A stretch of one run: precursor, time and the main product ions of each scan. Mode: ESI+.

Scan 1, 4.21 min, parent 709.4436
177.1109;84, 179.0973;26, 188.1010;28, 199.1227;34, 221.1386;100, 441.2751;19, 442.2765;18, 490.1429;21, 525.2745;20, 595.3328;18

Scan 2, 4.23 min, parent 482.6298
177.1095;84, 199.0972;72, 210.1194;96, 233.0674;100, 243.1938;52, 391.1935;81, 392.0647;57, 415.0733;54, 435.2283;61, 479.2412;80

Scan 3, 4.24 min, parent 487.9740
177.1080;97, 182.0605;43, 240.1130;100, 294.0293;47, 307.9587;48, 314.1477;51, 393.2171;75, 394.2039;44, 403.2146;50, 484.9399;42

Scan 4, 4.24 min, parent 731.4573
177.1126;100, 219.1295;53, 221.1413;84, 265.1653;79, 309.1947;42, 353.2182;38, 354.2296;41, 371.2248;37, 530.3213;45, 675.0523;39

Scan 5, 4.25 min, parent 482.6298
188.1088;79, 221.1369;100, 221.1935;90, 223.0889;75, 261.0232;75, 342.1195;83, 389.7107;87, 391.1900;85, 419.2474;78, 463.2565;78

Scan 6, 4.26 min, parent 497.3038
175.1056;46, 177.1137;100, 305.1557;46, 339.1685;35, 393.2086;33, 446.2732;36, 479.2400;52, 481.2586;43

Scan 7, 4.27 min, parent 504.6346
177.1149;96, 199.0943;81, 331.1774;56, 391.1909;75, 394.2316;55, 415.1476;66, 419.2275;98, 426.2127;58, 437.2392;80, 481.2630;100

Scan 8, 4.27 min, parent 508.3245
347.1686;100, 393.2190;69, 419.2216;76, 424.2278;81, 437.2439;73, 479.2455;80, 496.9312;71, 497.2549;82

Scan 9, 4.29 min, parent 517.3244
168.1026;76, 199.1328;87, 305.1588;71, 385.0202;87, 431.9708;77, 435.2287;95, 481.2590;93, 482.2661;100, 498.2656;67, 498.4871;68

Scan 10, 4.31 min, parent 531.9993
177.1132;86, 221.1371;100, 317.8790;44, 331.1722;49, 393.2099;93, 463.2571;53, 479.2423;47, 511.9416;46, 528.5891;54, 529.2894;57

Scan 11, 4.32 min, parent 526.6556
177.1116;83, 243.1237;53, 262.1315;47, 327.1981;47, 347.1643;55, 349.1836;67, 394.2135;60, 428.2456;47, 437.2423;100, 523.2603;77

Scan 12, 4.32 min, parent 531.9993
204.0737;42, 232.1228;49, 251.0927;41, 261.1310;50, 391.2044;45, 393.2116;53, 437.2347;53, 511.2678;50, 525.2915;100, 528.9925;40

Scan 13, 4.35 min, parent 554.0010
177.1116;81, 188.1087;54, 221.1371;100, 287.1406;45, 349.1862;48, 393.2024;45, 437.2282;81, 481.2630;47, 551.2998;65, 552.3102;51

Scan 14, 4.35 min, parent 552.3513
177.1146;100, 188.1031;60, 204.0305;41, 305.1459;42, 393.2072;35, 417.2247;42, 419.2296;39, 437.2374;35, 481.2631;78, 523.2720;60

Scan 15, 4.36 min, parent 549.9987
177.1108;32, 196.0776;39, 199.0912;36, 221.1432;100, 416.2196;34, 419.2285;34, 437.2368;36, 481.2624;44, 493.1895;33, 535.7496;38

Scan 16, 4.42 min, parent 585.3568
188.0998;83, 219.0782;63, 219.1167;66, 243.1300;65, 283.1838;100, 287.1437;70, 349.1887;84, 415.1482;74, 481.2649;86, 493.2606;67

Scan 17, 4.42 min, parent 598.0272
175.0851;29, 177.1127;27, 199.1001;38, 221.1366;100, 243.1209;27, 265.1671;37, 327.1941;27, 393.2060;32, 435.2173;30, 437.2242;31

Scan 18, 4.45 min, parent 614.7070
177.1110;84, 188.1022;33, 201.1064;32, 210.1128;57, 221.1400;100, 309.1851;47, 327.2014;62, 397.8245;33, 495.8732;34, 523.2759;33

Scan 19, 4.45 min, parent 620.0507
177.1103;100, 223.0559;45, 276.1611;51, 309.1944;86, 415.2557;59, 481.2585;74, 561.0496;42, 584.0944;49, 590.8097;41, 616.3759;66

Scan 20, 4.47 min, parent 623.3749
177.1148;100, 205.1447;26, 318.9553;27, 354.9305;23, 417.2135;30, 470.0751;23, 479.2567;26, 540.0090;24, 601.2762;23, 612.5626;28

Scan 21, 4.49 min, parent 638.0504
177.1198;23, 221.1371;100, 385.9710;20, 394.7036;21, 402.1949;17, 419.2112;22, 429.4959;19, 435.2176;22, 511.0229;21, 591.9800;20

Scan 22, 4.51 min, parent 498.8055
175.0906;45, 222.0757;48, 262.1234;46, 297.0663;50, 395.4828;58, 395.9781;64, 437.2321;100, 438.2359;55, 479.2504;47, 481.2632;70

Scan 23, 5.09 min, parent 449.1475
195.0871;7, 196.0304;11, 244.0503;9, 248.9104;8, 333.1611;8, 337.0229;100, 338.0317;12, 393.0870;81, 394.0891;19, 406.0973;9

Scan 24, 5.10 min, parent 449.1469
175.0258;6, 189.0425;5, 227.0465;8, 247.0804;6, 328.0212;6, 337.0234;100, 338.0266;11, 355.0377;8, 393.0847;46, 394.0922;5

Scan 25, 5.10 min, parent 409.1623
174.0939;17, 175.1200;17, 199.1116;12, 210.0049;14, 293.0153;13, 296.9861;11, 339.2554;16, 361.1315;14, 407.2694;13, 409.1669;100

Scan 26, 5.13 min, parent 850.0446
179.0966;11, 280.9113;10, 310.0377;10, 409.1161;9, 412.9979;10, 560.7099;9, 648.2551;10, 772.9376;9, 807.9971;100, 810.0407;10

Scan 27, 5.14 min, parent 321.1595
197.0952;4, 214.0653;8, 218.0926;4, 220.0768;23, 237.0998;14, 238.0825;4, 265.0967;100, 266.0964;14, 282.9745;4, 321.1596;33

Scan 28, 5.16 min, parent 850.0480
201.1178;14, 244.9581;12, 259.1101;10, 289.1357;12, 365.8929;13, 420.0090;10, 535.0891;11, 757.4238;11, 793.4937;10, 808.0016;100

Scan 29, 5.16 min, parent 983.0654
405.9564;18, 526.6792;20, 686.0232;21, 712.3784;20, 784.4761;18, 818.4061;18, 922.0125;100, 922.0934;24, 923.0101;59, 981.4882;37

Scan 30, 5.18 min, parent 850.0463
208.9170;13, 492.5520;14, 545.0640;15, 558.3086;13, 591.3090;13, 670.1433;13, 808.0078;100, 808.9931;35, 809.0525;17, 815.9446;21

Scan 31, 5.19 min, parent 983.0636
251.1197;13, 295.1056;16, 337.1082;13, 429.1275;15, 678.6770;13, 684.1564;14, 921.9420;16, 922.0059;100, 923.0438;18, 981.4931;13

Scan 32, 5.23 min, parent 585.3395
202.1100;14, 215.9220;11, 324.2180;21, 326.2016;12, 332.1920;12, 371.2175;100, 372.2314;12, 393.2049;13, 397.2299;14, 402.1658;14

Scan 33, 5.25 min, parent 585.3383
195.0891;16, 202.1069;23, 216.1257;85, 262.1241;19, 287.1583;13, 333.9245;17, 371.2184;100, 397.2318;14, 481.0953;14, 583.1603;14

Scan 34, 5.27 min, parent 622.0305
290.0527;21, 327.0729;27, 331.1756;20, 366.9510;19, 380.9962;22, 416.7231;26, 478.0092;21, 507.1509;20, 524.2773;21, 622.0228;100

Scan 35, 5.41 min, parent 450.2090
183.0331;20, 188.1418;59, 189.1487;21, 224.1673;19, 330.1702;43, 331.1820;19, 387.2182;27, 390.1912;68, 403.3309;23, 450.2142;100

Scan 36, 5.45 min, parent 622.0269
186.0937;11, 195.0088;12, 287.0991;17, 336.9474;15, 419.2604;12, 437.2458;13, 481.2392;11, 514.6274;20, 540.0080;23, 622.0342;100

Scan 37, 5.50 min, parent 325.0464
227.0536;6, 234.0699;6, 281.0736;9, 285.0486;8, 292.0633;14, 309.0124;100, 310.0175;33, 311.0063;11, 312.0164;8, 325.0477;98

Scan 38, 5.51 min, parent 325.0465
269.0680;7, 277.0449;11, 280.0687;5, 291.0581;9, 309.0168;100, 310.0210;29, 311.0136;11, 323.1517;6, 323.2679;6, 325.0451;82

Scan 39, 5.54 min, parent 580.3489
183.0911;25, 194.1017;23, 199.0886;46, 266.1903;80, 278.1899;97, 280.2045;49, 284.1782;49, 307.2163;100, 312.1705;27, 467.2663;23

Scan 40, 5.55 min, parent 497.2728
235.0231;8, 239.1202;6, 256.0043;7, 351.2205;5, 353.2253;7, 355.6605;5, 369.2372;5, 391.0264;6, 429.2775;5, 497.2738;100

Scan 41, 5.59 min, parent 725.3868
182.0578;13, 252.1749;25, 266.1898;22, 278.1880;100, 279.1943;15, 295.2180;17, 309.1843;16, 331.1410;10, 408.3235;10, 438.2389;42

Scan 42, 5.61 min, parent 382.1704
195.0957;35, 235.0458;35, 263.0776;36, 295.0514;37, 299.0869;42, 301.0026;32, 324.1701;34, 326.1017;62, 365.1085;100, 369.1212;37

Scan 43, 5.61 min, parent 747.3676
451.1846;10, 479.3479;10, 575.5184;12, 577.5228;11, 611.2421;15, 633.3205;17, 706.3974;11, 730.3430;40, 731.3425;19, 747.3654;100

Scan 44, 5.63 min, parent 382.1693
198.0842;50, 199.0938;55, 210.0672;55, 273.3269;58, 287.0226;70, 296.0729;61, 321.2175;51, 326.0972;100, 334.2385;80, 365.1099;78

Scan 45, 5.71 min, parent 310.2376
195.1370;48, 196.1382;19, 236.1683;30, 237.1667;24, 264.2312;100, 291.0581;30, 292.0590;20, 292.2259;20, 294.0439;36, 310.2353;51

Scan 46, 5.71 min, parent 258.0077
177.0239;10, 210.0061;100, 211.0057;12, 212.0064;8, 225.9653;8, 227.9579;19, 232.0357;9, 242.9832;12, 243.9894;8, 258.0063;8

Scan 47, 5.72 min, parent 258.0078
177.0213;9, 186.9918;8, 208.9969;7, 210.0049;100, 211.0047;15, 227.9638;5, 241.9839;8, 242.9884;5, 243.2067;7, 258.0063;16

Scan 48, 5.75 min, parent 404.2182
175.0148;44, 230.0974;9, 237.1251;12, 275.0708;43, 285.1943;11, 315.1817;12, 321.1190;9, 331.1297;100, 332.1370;25, 332.1656;9

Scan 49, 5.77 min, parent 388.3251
175.0187;100, 231.0752;13, 257.0620;9, 269.0627;9, 275.0660;10, 310.2767;10, 331.0536;13, 331.1253;52, 333.2859;22, 352.2838;22

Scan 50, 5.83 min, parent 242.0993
167.0049;58, 187.0871;91, 204.1369;71, 208.0081;80, 216.9771;74, 221.0322;100, 226.1348;69

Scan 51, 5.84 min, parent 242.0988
185.0117;51, 193.1301;100, 228.9744;37

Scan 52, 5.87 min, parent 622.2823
210.1161;28, 240.1759;29, 332.1278;24, 442.2209;30, 469.2809;23, 502.2360;26, 503.2437;29, 562.2667;73, 563.2573;25, 622.2772;100

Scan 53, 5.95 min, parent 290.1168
167.9951;12, 169.0564;14, 179.1094;13, 212.0720;100, 223.0396;15, 223.1005;11, 225.0657;13, 236.0520;52, 270.0318;12, 271.0395;21

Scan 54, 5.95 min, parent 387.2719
243.1472;9, 245.9769;8, 275.1330;7, 299.0753;9, 340.0606;9, 341.0440;7, 354.9765;11, 369.9856;8, 385.2152;8, 387.2712;100

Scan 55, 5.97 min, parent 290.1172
176.8975;10, 206.0954;8, 210.1372;8, 212.0706;100, 224.2421;14, 237.0665;11, 238.0536;8, 270.0454;9, 274.1304;10, 290.1168;31

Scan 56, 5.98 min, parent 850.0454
380.1337;12, 407.0679;14, 560.2964;14, 597.1337;11, 650.0631;11, 659.6541;13, 791.2590;12, 807.9971;100, 808.0709;16, 809.0020;14

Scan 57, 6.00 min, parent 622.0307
233.0174;12, 236.1083;25, 317.2077;14, 366.2806;13, 379.2128;14, 502.2482;14, 562.2714;20, 584.1557;14, 620.0697;14, 622.0283;100

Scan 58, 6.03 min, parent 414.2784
179.0909;6, 209.1324;5, 225.0380;3, 237.1278;100, 238.1336;18, 279.2373;3, 286.0410;3, 309.0183;3, 315.1767;48, 316.1755;8

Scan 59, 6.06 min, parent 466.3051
184.1102;39, 185.1067;19, 197.1160;19, 200.0688;20, 202.0916;30, 208.1143;19, 217.0998;46, 229.0931;35, 266.1904;100, 275.1199;18

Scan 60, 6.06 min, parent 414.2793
237.1267;100, 238.1301;21, 279.1517;5, 283.2836;5, 293.1335;4, 313.2215;5, 314.2195;5, 315.1759;50, 316.1779;7, 317.1761;7

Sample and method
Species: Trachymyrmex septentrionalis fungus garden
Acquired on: maXis
Study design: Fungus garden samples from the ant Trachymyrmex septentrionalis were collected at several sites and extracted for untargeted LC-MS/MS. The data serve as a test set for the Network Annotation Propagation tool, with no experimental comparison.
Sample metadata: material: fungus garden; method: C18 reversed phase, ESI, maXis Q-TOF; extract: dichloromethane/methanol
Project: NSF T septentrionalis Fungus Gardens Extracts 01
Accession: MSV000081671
